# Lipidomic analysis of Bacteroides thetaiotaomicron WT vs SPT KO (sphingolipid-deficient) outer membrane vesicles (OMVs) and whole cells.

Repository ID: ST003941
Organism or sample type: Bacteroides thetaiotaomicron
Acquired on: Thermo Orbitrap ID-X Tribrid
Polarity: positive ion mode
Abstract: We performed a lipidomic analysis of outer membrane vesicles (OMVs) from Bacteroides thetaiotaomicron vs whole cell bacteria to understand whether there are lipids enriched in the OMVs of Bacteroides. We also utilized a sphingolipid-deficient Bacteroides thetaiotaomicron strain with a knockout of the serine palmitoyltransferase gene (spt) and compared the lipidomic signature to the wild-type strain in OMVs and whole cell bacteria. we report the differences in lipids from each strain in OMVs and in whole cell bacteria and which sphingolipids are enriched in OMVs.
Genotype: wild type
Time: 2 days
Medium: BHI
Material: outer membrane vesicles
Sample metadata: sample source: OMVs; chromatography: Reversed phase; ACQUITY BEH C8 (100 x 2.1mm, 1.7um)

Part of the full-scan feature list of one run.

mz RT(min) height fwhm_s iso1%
597.558 11.15 1.4e5 5 45
592.603 11.15 9.7e4 5 -
575.576 11.16 7.4e4 5 36
869.805 11.16 5.4e4 4 -
916.691 11.17 5.7e4 5 -
915.687 11.17 5.2e4 5 -
813.637 11.17 5.4e4 4 -
847.823 11.18 1.3e5 6 72
459.351 11.18 5.4e4 30 -
370.295 11.19 7.6e4 38 -
466.374 11.19 5.4e4 40 -
496.385 11.20 5.3e4 17 -
723.509 11.21 7.7e4 13 -
731.475 11.22 3.7e5 15 56
709.493 11.22 1.4e5 15 58
496.839 11.22 1.1e5 91 -
262.923 11.23 8.7e4 103 -
276.938 11.23 6.5e4 78 -
773.485 11.23 1.4e5 16 -
774.487 11.25 8.5e4 16 -
769.532 11.25 6.7e4 16 -
668.786 11.26 5.1e4 16 -
586.562 11.26 8.0e4 6 -
1161.343 11.26 7.0e4 2 82
528.856 11.26 6.1e4 54 -
1294.364 11.27 9.0e4 2 93
1203.930 11.27 5.9e4 10 -
1160.342 11.27 5.8e4 2 -
758.736 11.28 6.8e4 3 -
1070.329 11.28 7.6e4 2 -
1071.329 11.29 8.8e4 2 87
1202.926 11.29 6.1e4 10 -
563.576 11.30 1.1e5 6 37
903.726 11.30 5.8e4 10 -
585.558 11.30 1.8e5 6 -
846.293 11.30 1.3e5 3 70
580.603 11.30 9.6e4 4 40
617.527 11.32 7.2e4 2 57
232.928 11.32 5.7e4 11 -
827.653 11.34 5.4e4 5 72
1231.905 11.34 5.3e4 7 -
611.574 11.35 2.2e5 4 52
606.619 11.35 1.8e5 4 49
589.592 11.35 1.0e5 4 45
815.653 11.35 7.4e4 4 54
824.743 11.35 7.0e4 34 -
844.740 11.35 6.6e4 9 78
863.535 11.36 1.1e5 19 -
1218.992 11.36 6.5e4 3 -
413.266 11.36 6.0e4 21 -
901.747 11.37 3.6e5 4 59
896.792 11.37 8.7e4 5 62
640.813 11.37 7.6e4 15 -
864.537 11.39 6.5e4 16 60
849.695 11.41 1.1e5 8 61
620.780 11.41 7.5e4 70 -
789.688 11.41 2.2e5 4 56
784.732 11.42 1.7e5 5 56
837.695 11.43 3.8e5 5 57
832.740 11.43 3.4e5 5 61
896.771 11.43 8.7e4 3 58
901.726 11.43 1.7e5 2 41
730.756 11.43 5.7e4 48 -
460.868 11.44 1.4e5 152 -
708.801 11.44 5.6e4 67 -
599.574 11.45 1.4e5 5 48
841.668 11.45 8.4e4 4 61
875.854 11.45 7.6e4 6 63
422.835 11.45 7.0e4 75 -
594.619 11.46 8.4e4 5 -
577.592 11.46 7.7e4 5 45
550.870 11.47 7.3e4 36 -
702.784 11.47 6.7e4 56 -
558.810 11.48 1.1e5 87 -
762.772 11.48 8.5e4 12 -
590.426 11.48 5.3e4 10 -
628.450 11.49 8.9e4 9 -
620.634 11.49 7.0e4 4 -
475.297 11.49 6.8e4 41 -
625.589 11.49 6.7e4 6 47
829.668 11.50 8.7e4 4 71
631.542 11.50 8.2e4 3 -
1232.002 11.50 5.5e4 3 91
1216.942 11.50 2.2e5 11 86
1238.924 11.50 5.4e4 9 81
764.692 11.53 6.3e4 3 47
627.948 11.54 1.2e5 9 38
817.668 11.54 5.6e4 3 63
769.647 11.54 5.0e4 3 -
892.731 11.54 5.0e4 16 -
877.726 11.56 1.9e5 10 75
872.771 11.56 1.4e5 11 80
232.928 11.56 7.1e4 5 -
858.756 11.56 5.6e4 8 -
863.711 11.56 5.4e4 11 -
626.797 11.56 1.1e5 66 -
435.870 11.56 5.4e4 13 -
392.881 11.57 1.8e5 252 -
1370.383 11.57 1.1e5 2 56
564.827 11.57 9.6e4 68 -
